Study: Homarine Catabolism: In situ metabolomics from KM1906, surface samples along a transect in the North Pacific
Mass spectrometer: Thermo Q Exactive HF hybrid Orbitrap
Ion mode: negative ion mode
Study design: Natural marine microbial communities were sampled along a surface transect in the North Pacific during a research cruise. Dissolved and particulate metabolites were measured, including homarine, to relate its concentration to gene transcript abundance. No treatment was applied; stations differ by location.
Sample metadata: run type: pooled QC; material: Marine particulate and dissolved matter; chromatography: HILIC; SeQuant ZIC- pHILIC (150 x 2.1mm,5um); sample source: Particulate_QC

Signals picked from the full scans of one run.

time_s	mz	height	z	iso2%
879	83.024	5.4e5	-	-
881	61.987	1.6e6	-	-
884	87.044	4.4e5	-	-
886	106.040	1.3e6	-	-
888	98.963	1.0e6	-	-
892	132.056	4.6e5	-	-
893	61.987	1.8e6	-	-
893	97.958	9.4e5	-	-
893	336.859	4.4e5	-	-
900	196.885	5.9e5	-	-
905	98.963	8.2e5	-	-
907	61.987	1.8e6	-	-
907	95.979	7.0e5	-	-
908	83.024	6.8e5	-	-
910	283.264	6.5e5	-	-
914	61.987	1.7e6	-	-
914	140.982	5.2e5	-	-
915	106.040	2.4e6	-	-
915	83.024	8.3e5	-	-
916	62.996	6.4e6	-	-
916	109.040	7.8e5	-	-
918	118.941	9.9e5	-	-
920	133.013	4.8e5	-	-
920	249.025	4.7e5	-	-
925	106.040	2.6e6	1	-
925	107.035	8.6e5	-	-
925	109.040	8.4e5	-	-
925	132.056	6.6e5	-	-
925	83.024	5.6e5	-	-
929	80.964	6.5e5	-	-
930	88.987	6.8e5	-	-
932	61.987	1.8e6	-	-
932	252.915	1.7e6	-	-
933	106.040	2.0e6	-	-
933	109.040	6.8e5	-	-
933	214.081	4.9e5	-	-
934	83.024	5.8e5	-	-
936	61.987	1.8e6	-	-
936	158.007	5.6e5	-	-
942	106.040	2.0e6	-	-
942	109.040	6.6e5	-	-
942	83.024	6.5e5	-	-
942	107.035	6.1e5	-	-
943	61.987	1.7e6	-	-
943	118.941	1.0e6	-	-
944	195.905	6.1e5	-	-
947	194.905	3.7e6	-	-
947	272.883	1.2e6	-	-
949	116.927	2.4e6	-	-
950	61.987	1.8e6	-	-
954	95.979	7.5e5	-	-
957	118.941	8.6e5	-	-
957	88.987	8.0e5	-	-
959	270.925	1.7e6	-	-
961	61.987	1.7e6	-	-
962	109.040	5.4e5	-	-
963	95.979	6.9e5	-	-
964	348.903	8.1e5	-	-
968	61.987	1.7e6	-	-
968	96.976	5.4e5	-	-
972	88.987	8.3e5	-	-
977	209.009	9.2e5	1	-
978	106.040	2.4e6	1	-
978	83.024	8.2e5	-	-
978	107.035	7.9e5	-	-
978	91.029	5.2e5	-	-
978	165.018	4.9e5	-	-
987	61.987	1.9e6	-	-
987	107.035	9.5e5	-	-
987	83.024	6.9e5	-	-
987	91.029	5.0e5	-	-
989	272.883	2.4e6	-	-
991	195.905	1.2e6	1	-
992	116.927	4.3e6	-	-
992	273.883	5.6e5	-	-
993	194.905	7.5e6	-	-
993	117.928	5.2e5	-	-
993	192.911	4.2e5	-	-
994	350.861	4.6e5	-	-
996	96.976	5.6e5	-	-
1000	61.987	2.0e6	-	-
1000	112.936	6.0e5	-	-
1005	96.976	5.4e5	-	-
1006	106.040	3.2e6	-	-
1006	109.040	9.7e5	-	-
1006	145.051	4.3e5	-	-
1007	95.979	7.5e5	-	-
1009	98.955	6.9e5	-	-
1010	61.987	1.8e6	-	-
1010	96.976	5.8e5	-	-
1015	83.024	9.3e5	-	-
1015	68.013	4.2e5	-	-
1016	95.979	8.2e5	-	-
1021	196.976	7.7e5	1	6
1021	132.056	8.8e5	-	-
1022	95.979	8.1e5	-	-
1023	116.927	1.2e6	-	-
1023	173.957	4.5e5	-	-
1029	232.924	9.2e5	-	-
1029	96.976	5.0e5	-	-
